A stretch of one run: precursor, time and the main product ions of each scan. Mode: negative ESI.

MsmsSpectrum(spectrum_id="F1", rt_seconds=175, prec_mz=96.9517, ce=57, mz_array=[78.9581], intensity_array=[10000])

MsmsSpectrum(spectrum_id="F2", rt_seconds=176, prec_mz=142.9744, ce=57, mz_array=[51.6064,53.9946,71.4344], intensity_array=[8203,8174,10000])

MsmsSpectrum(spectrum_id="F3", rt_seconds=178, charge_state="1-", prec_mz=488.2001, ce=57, mz_array=[61.0201,157.9698,184.8345,293.2933,324.0369,396.3746,399.8953,434.9589,470.1872,488.2004], intensity_array=[1385,1327,1432,1389,1660,1543,1603,1403,1957,10000])

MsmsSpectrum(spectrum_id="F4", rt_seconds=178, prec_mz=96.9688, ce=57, mz_array=[78.9581,96.9687], intensity_array=[10000,1151])

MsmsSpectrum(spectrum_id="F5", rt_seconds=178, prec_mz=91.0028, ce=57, mz_array=[51.4473,52.6544,65.0636], intensity_array=[10000,9971,9819])

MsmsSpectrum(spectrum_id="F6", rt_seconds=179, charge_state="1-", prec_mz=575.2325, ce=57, mz_array=[54.8928,56.0209,146.1109,300.3109,575.2286], intensity_array=[6025,6230,6069,6553,10000])

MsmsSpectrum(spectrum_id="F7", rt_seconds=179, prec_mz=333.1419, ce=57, mz_array=[94.5169,99.0557,302.5578,333.1400], intensity_array=[3186,2910,3577,10000])

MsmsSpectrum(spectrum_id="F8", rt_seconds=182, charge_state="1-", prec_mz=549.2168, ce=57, mz_array=[352.8889,353.1806,437.4328,482.2559,549.2160], intensity_array=[3538,3516,3274,3921,10000])

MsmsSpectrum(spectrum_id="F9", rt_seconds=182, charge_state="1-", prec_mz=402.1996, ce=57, mz_array=[66.9767,128.0346,343.0885,402.1999], intensity_array=[1973,4758,2058,10000])

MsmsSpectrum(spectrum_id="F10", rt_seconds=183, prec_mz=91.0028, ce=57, mz_array=[58.0565,60.7669,73.8699,80.5882], intensity_array=[10000,9798,9431,9618])

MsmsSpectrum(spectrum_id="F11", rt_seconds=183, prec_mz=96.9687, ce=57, mz_array=[78.9582,96.9688], intensity_array=[10000,1013])

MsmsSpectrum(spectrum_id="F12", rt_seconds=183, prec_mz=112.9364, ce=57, mz_array=[63.9614,68.9948,79.9565,112.9364], intensity_array=[179,4795,4385,10000])

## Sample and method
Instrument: Thermo Q Exactive HF hybrid Orbitrap
Run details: material: bacterial growth medium; treatment: Dicyclominehydrochloride; run type: medium control; dose: 20 µM; medium: Brain Heart Infusion; sample source: bacterial growth media
Title: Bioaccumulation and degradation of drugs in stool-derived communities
